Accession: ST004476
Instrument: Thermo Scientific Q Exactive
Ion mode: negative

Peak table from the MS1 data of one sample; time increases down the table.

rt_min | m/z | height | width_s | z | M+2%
2.92 | 460.992 | 2.3e5 | 12 | - | -
2.92 | 239.033 | 2.1e5 | 4 | - | -
2.92 | 333.111 | 2.1e5 | 5 | - | -
2.92 | 149.001 | 2.1e5 | 3 | - | -
2.92 | 123.949 | 1.9e5 | 12 | - | -
2.92 | 106.923 | 1.4e5 | 11 | - | -
2.92 | 608.300 | 1.4e5 | 5 | - | -
2.92 | 458.139 | 1.4e5 | 4 | - | -
2.92 | 605.326 | 1.3e5 | 6 | - | -
2.92 | 467.208 | 1.2e5 | 3 | - | -
2.93 | 558.333 | 9.4e5 | 5 | 1 | -
2.93 | 632.301 | 5.4e5 | 5 | 1 | -
2.93 | 528.309 | 4.4e5 | 4 | - | -
2.93 | 99.009 | 4.0e5 | 22 | - | -
2.93 | 544.268 | 3.3e5 | 5 | - | -
2.93 | 498.264 | 3.1e5 | 5 | - | -
2.93 | 462.989 | 3.1e5 | 12 | - | -
2.93 | 504.310 | 2.5e5 | 5 | - | -
2.93 | 387.079 | 2.1e5 | 4 | - | -
2.93 | 250.976 | 2.0e5 | 11 | - | -
2.93 | 299.985 | 2.0e5 | 10 | - | -
2.93 | 354.986 | 1.9e5 | 8 | - | -
2.93 | 571.287 | 1.8e5 | 3 | - | -
2.93 | 634.318 | 1.7e5 | 5 | - | -
2.93 | 478.121 | 1.5e5 | 4 | - | -
2.93 | 305.977 | 1.4e5 | 11 | - | -
2.93 | 344.654 | 1.4e5 | 4 | - | -
2.93 | 294.032 | 1.3e5 | 4 | - | -
2.93 | 260.044 | 1.3e5 | 4 | - | -
2.93 | 301.983 | 3.7e5 | 11 | - | -
2.93 | 335.171 | 2.5e5 | 5 | - | -
2.93 | 229.134 | 2.3e5 | 5 | - | -
2.93 | 103.040 | 2.1e5 | 42 | - | -
2.93 | 303.013 | 1.6e5 | 8 | - | -
2.93 | 123.902 | 1.4e5 | 2 | - | -
2.94 | 303.980 | 3.2e5 | 11 | - | -
2.94 | 166.018 | 1.5e5 | 7 | - | -
2.94 | 409.986 | 1.4e5 | 8 | - | -
2.94 | 89.970 | 3.7e5 | 13 | - | -
2.94 | 248.979 | 3.0e5 | 12 | - | -
2.94 | 74.940 | 2.3e5 | 17 | - | -
2.94 | 108.920 | 1.4e5 | 12 | - | -
2.95 | 515.102 | 2.4e5 | 8 | - | -
2.99 | 464.986 | 2.0e5 | 12 | - | -
2.99 | 220.971 | 1.5e5 | 28 | - | -
3.01 | 197.808 | 1.0e6 | 2 | - | -
3.01 | 195.811 | 7.6e5 | 1 | - | -
3.01 | 160.842 | 6.8e5 | 2 | - | -
3.01 | 162.839 | 6.5e5 | 2 | - | -
3.01 | 199.805 | 4.3e5 | 2 | - | -
3.01 | 153.869 | 1.4e5 | 2 | - | -
3.02 | 246.982 | 1.8e5 | 12 | - | -
3.02 | 200.931 | 1.3e5 | 15 | - | -
3.02 | 193.979 | 8.4e5 | 12 | - | -
3.03 | 197.973 | 5.6e5 | 12 | - | -
3.03 | 144.970 | 3.1e5 | 13 | - | -
3.04 | 142.973 | 9.0e5 | 13 | - | -
3.04 | 199.970 | 1.2e5 | 12 | - | -
3.09 | 531.124 | 2.0e5 | 10 | 1 | 102
3.13 | 442.144 | 2.1e5 | 13 | - | -
3.14 | 95.025 | 6.2e5 | 23 | - | -
3.14 | 162.839 | 9.8e5 | 1 | - | -
3.14 | 199.805 | 8.9e5 | 3 | - | -
3.15 | 378.133 | 1.4e5 | 17 | - | -
3.16 | 108.996 | 1.9e5 | 25 | - | -
3.16 | 169.017 | 1.5e5 | 31 | - | -
3.17 | 118.970 | 1.7e5 | 32 | - | -
3.17 | 136.877 | 1.3e5 | 18 | - | -
3.18 | 122.025 | 1.4e5 | 2 | - | -
3.18 | 138.875 | 1.4e5 | 18 | - | -
3.20 | 208.934 | 4.7e5 | 25 | - | -
3.21 | 122.025 | 1.3e5 | 2 | - | -
3.21 | 201.802 | 2.6e5 | 2 | - | -
3.21 | 162.842 | 2.4e5 | 13 | - | -
3.21 | 164.839 | 2.0e5 | 15 | - | -
3.21 | 153.869 | 1.2e5 | 9 | - | -
3.22 | 96.922 | 4.1e5 | 45 | - | -
3.22 | 116.973 | 4.1e5 | 33 | - | -
3.22 | 99.006 | 2.4e5 | 26 | - | -
3.22 | 210.931 | 2.0e5 | 25 | - | -
3.22 | 150.887 | 1.3e5 | 20 | - | -
3.22 | 312.908 | 1.3e5 | 18 | 1 | -
3.23 | 122.025 | 1.3e5 | 1 | - | -
3.24 | 276.978 | 1.7e5 | 26 | - | -
3.25 | 198.954 | 1.3e5 | 49 | - | -
3.25 | 122.025 | 1.3e5 | 2 | - | -
3.28 | 152.884 | 1.4e5 | 20 | - | -
3.31 | 164.836 | 9.9e5 | 1 | 1 | -
3.31 | 201.802 | 4.7e5 | 1 | - | -
3.31 | 193.815 | 2.3e5 | 1 | - | -
3.31 | 158.847 | 1.8e5 | 1 | - | -
3.34 | 199.805 | 9.0e5 | 1 | - | -
3.34 | 160.842 | 7.9e5 | 1 | - | -
3.34 | 162.839 | 7.2e5 | 1 | - | -
3.34 | 201.802 | 1.9e5 | 2 | - | -
3.34 | 122.025 | 1.3e5 | 11 | - | -
3.35 | 332.916 | 1.6e5 | 21 | - | -
3.37 | 199.805 | 8.9e5 | 1 | - | -
3.37 | 162.839 | 8.6e5 | 1 | - | -
3.37 | 201.802 | 2.0e5 | 1 | - | -
